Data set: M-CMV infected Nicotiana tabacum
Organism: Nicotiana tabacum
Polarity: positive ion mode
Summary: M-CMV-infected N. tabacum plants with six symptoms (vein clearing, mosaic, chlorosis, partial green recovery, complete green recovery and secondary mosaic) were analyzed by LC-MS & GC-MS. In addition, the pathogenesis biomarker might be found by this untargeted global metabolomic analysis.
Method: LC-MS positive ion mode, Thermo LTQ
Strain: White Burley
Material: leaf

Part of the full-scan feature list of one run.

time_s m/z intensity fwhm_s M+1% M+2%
289 545.6 2.8e4 3 48 -
289 881.2 2.8e4 3 - -
289 884.8 1.6e4 3 - -
289 355.5 1.4e4 7 - -
289 824.6 1.3e4 2 - -
289 293.2 6.5e4 2 25 -
289 227.2 5.5e4 2 - -
289 656.6 4.0e4 1 49 -
289 676.0 3.7e4 1 - -
289 373.4 3.6e4 3 - -
289 702.3 3.0e4 2 32 -
289 948.6 2.8e4 3 - -
289 713.2 2.4e4 2 - -
289 385.4 2.4e4 2 - -
289 527.5 2.4e4 8 - -
289 321.2 2.4e4 2 - -
289 594.5 2.0e4 4 53 -
289 721.5 1.8e4 1 - -
289 710.4 1.6e4 2 - -
289 387.2 1.6e4 4 - -
289 528.5 1.6e4 9 - -
289 833.1 1.6e4 3 - -
289 926.7 1.5e4 3 - -
289 394.2 1.5e4 2 - -
289 406.2 1.4e4 5 - -
290 739.7 4.7e4 3 - -
290 220.2 3.6e4 3 - -
290 393.1 2.4e4 2 - -
290 643.1 2.0e4 3 40 -
290 732.6 1.9e4 3 - -
290 695.6 1.8e4 2 42 -
290 722.7 1.6e4 4 70 -
290 324.5 1.5e4 5 - -
290 315.4 6.1e4 2 - -
290 437.4 2.2e4 2 - -
290 833.9 2.0e4 3 - -
290 420.3 1.7e4 2 - -
290 500.3 1.6e4 4 - -
290 822.3 1.4e4 3 - -
291 214.2 7.7e4 2 23 -
291 419.3 3.2e4 3 - -
291 505.4 2.7e4 5 - -
291 543.5 2.3e4 4 - -
291 831.3 2.2e4 3 - -
291 377.4 2.1e4 13 - -
291 593.6 2.0e4 4 - -
291 857.5 1.8e4 3 - -
291 972.9 1.5e4 3 - -
291 823.2 1.5e4 6 - -
291 537.2 1.4e4 7 - -
291 491.1 1.4e4 7 - -
291 883.6 1.4e4 2 - -
291 456.1 3.3e4 3 - -
291 692.7 2.1e4 8 - -
291 504.3 1.8e4 5 - -
291 961.8 1.4e4 2 - -
291 908.5 2.1e4 3 - -
292 789.8 3.0e4 4 - -
292 910.9 1.5e4 2 - -
293 290.4 7.5e4 2 - -
293 450.2 3.9e4 3 - -
293 455.4 2.8e4 4 - -
293 891.9 2.8e4 1 55 -
293 358.1 2.4e4 3 - -
293 647.9 1.9e4 2 - -
293 591.4 1.3e4 2 - -
293 445.3 7.6e4 1 40 -
293 859.8 4.0e4 2 76 -
293 464.2 3.7e4 3 29 -
293 250.3 3.2e4 2 - -
293 413.4 3.0e4 5 - -
293 509.4 2.4e4 9 - -
293 539.5 2.4e4 2 - -
293 533.8 2.0e4 2 - -
293 538.1 1.9e4 7 - -
293 612.4 1.6e4 2 - -
293 344.1 2.1e4 5 - -
293 581.6 2.0e4 3 46 -
293 521.3 2.0e4 3 - -
293 951.1 1.7e4 4 - -
293 743.7 1.5e4 6 - -
293 669.2 1.5e4 2 - -
294 731.6 3.2e4 3 - -
294 749.6 2.4e4 5 - -
294 232.2 2.4e4 6 - -
294 233.2 2.4e4 5 - -
294 726.3 2.1e4 5 - -
294 576.2 3.1e4 3 - -
294 500.1 2.8e4 2 - -
294 306.4 1.6e4 5 - -
294 284.3 1.4e4 6 - -
295 547.3 3.2e4 2 - -
295 569.5 2.5e4 4 - -
295 540.3 1.7e4 5 - -
295 607.7 1.6e4 3 - -
295 339.5 7.1e4 3 - -
295 340.2 6.1e4 3 - -
295 341.2 3.4e4 2 - -
295 321.5 3.3e4 2 - -
295 542.3 3.2e4 2 - -
295 322.3 3.2e4 3 - -
295 822.5 3.1e4 4 - -
295 904.5 2.5e4 9 - -
295 342.2 1.6e4 3 - -
296 223.1 5.5e4 2 - -
296 619.6 3.3e4 2 62 -
296 508.5 3.0e4 10 - -
296 307.3 1.9e4 14 - -
296 874.1 1.9e4 2 - -
296 408.4 1.8e4 5 - -
296 130.1 1.5e4 14 - -
296 854.5 1.4e4 4 - -
296 524.2 5.7e4 2 - -
296 931.1 2.3e4 3 - -
296 979.6 2.0e4 2 - -
296 611.4 1.7e4 13 - -
296 522.3 1.7e4 11 - -
297 387.3 6.1e4 2 - -
297 403.5 5.2e4 3 - -
297 541.5 3.5e4 4 - -
297 588.1 2.7e4 6 46 -
297 601.9 2.3e4 1 - -
297 774.0 2.1e4 2 - -
297 729.7 2.0e4 5 - -
297 836.7 2.0e4 10 - -
297 469.4 1.6e4 8 - -
297 443.3 1.5e4 4 - -
297 244.4 7.4e4 2 - -
297 739.3 7.3e4 2 - -
297 213.2 5.6e4 2 - -
297 791.5 5.2e4 14 - -
297 683.5 3.8e4 2 60 -
297 313.3 3.8e4 3 - -
297 537.5 3.4e4 3 - -
297 677.9 3.3e4 1 - -
297 602.4 3.0e4 2 - -
297 794.6 3.0e4 2 - -
297 778.8 2.9e4 1 59 -
297 505.5 2.6e4 4 - -
297 418.3 2.3e4 2 - -
297 607.3 2.3e4 2 - -
297 676.9 2.1e4 4 - -
297 308.3 1.9e4 9 - -
297 689.5 1.9e4 6 - -
297 650.6 1.8e4 6 - -
297 423.4 1.8e4 3 - -
297 903.5 1.6e4 4 - -
297 743.1 1.5e4 3 - -
297 421.3 1.5e4 3 - -
297 721.6 1.5e4 6 - -
297 384.6 1.3e4 4 - -
297 536.5 5.7e4 4 - -
297 552.8 4.3e4 2 - -
297 375.4 3.6e4 2 - -
297 880.0 3.2e4 2 - -
297 734.2 2.9e4 4 73 -
297 891.7 2.8e4 3 55 -
297 917.0 2.5e4 2 - -
297 247.2 2.4e4 5 - -
297 877.9 2.3e4 2 59 -
297 451.4 2.1e4 2 - -
297 762.6 2.1e4 3 - -
297 945.5 1.9e4 2 - -
297 521.5 1.9e4 4 - -
297 862.0 1.9e4 6 - -
297 417.4 1.9e4 3 - -
297 690.8 1.8e4 4 - -
297 733.2 1.8e4 2 - -
297 439.3 1.7e4 9 - -
297 212.2 1.7e4 12 - -
297 853.5 1.6e4 5 - -
297 432.5 1.6e4 2 - -
297 162.1 1.6e4 6 - -
297 693.7 1.6e4 5 - -
297 893.7 1.4e4 3 - -
297 680.6 1.4e4 3 - -
297 793.6 1.4e4 5 - -
297 447.3 1.4e4 5 - -
298 372.3 5.9e4 2 - -
298 686.4 4.1e4 3 56 -
298 859.7 3.1e4 3 - -
298 653.6 2.6e4 3 - -
298 651.5 1.6e4 3 - -
298 771.1 1.5e4 4 - -
298 904.0 1.5e4 8 - -
298 547.5 6.0e4 3 30 -
298 401.4 5.3e4 2 - -
298 713.8 3.3e4 2 - -
298 599.5 2.9e4 3 - -
298 600.6 2.1e4 8 - -
299 507.4 6.9e4 7 - -
299 542.3 4.0e4 2 - -
299 879.7 2.8e4 3 - -
299 396.2 2.6e4 2 - -
299 521.3 2.2e4 8 - -
299 978.8 2.2e4 2 - -
299 501.3 1.8e4 5 - -
299 337.3 1.6e4 8 - -
299 584.6 1.6e4 6 - -
299 253.2 1.4e4 5 - -
